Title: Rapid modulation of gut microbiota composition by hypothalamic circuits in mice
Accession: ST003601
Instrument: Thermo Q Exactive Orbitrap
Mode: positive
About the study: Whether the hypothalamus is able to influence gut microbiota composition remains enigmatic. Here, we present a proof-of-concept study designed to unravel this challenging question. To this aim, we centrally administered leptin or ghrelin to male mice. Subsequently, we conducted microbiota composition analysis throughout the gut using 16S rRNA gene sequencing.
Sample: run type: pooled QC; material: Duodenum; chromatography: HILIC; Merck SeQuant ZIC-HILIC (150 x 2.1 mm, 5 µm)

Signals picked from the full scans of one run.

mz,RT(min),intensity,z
154.097,16.52,3.7e4,-
300.289,16.52,3.2e4,-
171.113,16.52,3.0e4,-
168.113,16.52,2.7e4,-
230.186,16.52,2.7e4,-
121.065,16.58,4.1e5,-
118.066,16.58,1.9e5,-
201.123,16.58,1.1e5,-
215.139,16.58,1.1e5,-
375.234,16.58,8.6e4,-
210.112,16.58,6.2e4,-
192.077,16.58,5.6e4,-
152.059,16.58,5.5e4,-
139.095,16.58,5.2e4,-
231.170,16.58,4.7e4,-
120.095,16.58,4.6e4,-
172.133,16.58,3.6e4,-
183.113,16.58,3.5e4,-
179.118,16.58,3.5e4,-
112.039,16.58,2.9e4,-
174.149,16.58,2.6e4,-
190.107,16.58,2.6e4,-
186.087,16.58,2.5e4,-
188.128,16.58,2.3e4,-
124.112,16.58,2.1e4,-
170.092,16.63,2.1e5,-
181.133,16.63,5.5e4,-
150.091,16.63,3.0e4,-
257.124,16.69,1.7e5,-
132.077,16.74,4.7e5,-
226.012,16.74,1.0e5,-
186.981,16.74,8.3e4,-
317.218,16.74,4.2e4,-
92.059,16.74,3.6e4,-
137.983,16.74,2.1e4,-
104.071,16.79,1.2e6,-
136.062,16.79,9.9e5,-
74.060,16.79,6.6e5,-
227.114,16.79,5.5e5,-
120.081,16.79,4.4e5,1
197.001,16.79,3.8e5,1
61.040,16.79,2.8e5,-
114.062,16.79,2.3e5,-
156.072,16.79,2.2e5,-
94.062,16.79,1.5e5,-
187.108,16.79,1.3e5,-
70.065,16.79,1.3e5,-
91.052,16.79,6.2e4,-
217.154,16.79,5.3e4,-
292.227,16.79,4.9e4,-
196.097,16.79,4.7e4,-
132.097,16.79,4.6e4,-
79.043,16.79,4.6e4,-
115.073,16.79,3.8e4,-
267.171,16.79,3.8e4,-
138.116,16.79,3.4e4,-
135.092,16.79,2.9e4,-
110.057,16.79,2.6e4,-
87.044,16.79,2.4e4,-
198.124,16.79,2.4e4,-
141.113,16.85,6.5e5,-
123.055,16.85,5.9e5,-
214.647,16.85,2.2e5,2
189.123,16.85,1.3e5,-
570.324,16.85,1.1e5,-
165.102,16.85,4.7e4,-
186.124,16.85,3.8e4,-
476.306,16.85,3.4e4,-
181.097,16.85,3.3e4,-
138.043,16.85,3.0e4,-
241.154,16.85,2.9e4,-
210.124,16.85,2.8e4,-
83.040,16.90,1.4e5,-
254.072,16.90,4.3e4,-
134.071,16.90,4.0e4,-
131.129,16.90,3.1e4,-
172.108,16.90,3.1e4,-
156.065,16.90,2.0e4,-
179.128,16.96,9.1e5,2
155.127,16.96,5.1e5,-
357.249,16.96,3.3e5,1
169.095,16.96,2.8e5,-
191.077,16.96,2.3e5,-
247.037,16.96,1.1e5,-
237.009,16.96,6.3e4,-
264.027,16.96,5.4e4,-
343.208,16.96,4.7e4,-
154.123,16.96,3.2e4,-
137.103,17.01,7.0e4,-
393.297,17.01,2.5e4,-
185.128,17.06,2.8e5,2
246.181,17.06,1.9e5,-
83.081,17.06,1.3e5,-
369.249,17.06,1.1e5,-
249.096,17.12,3.2e4,-
72.044,17.12,2.1e4,-
111.055,17.17,4.9e5,-
114.063,17.17,1.4e5,-
173.128,17.17,5.1e4,-
90.094,17.17,3.8e4,-
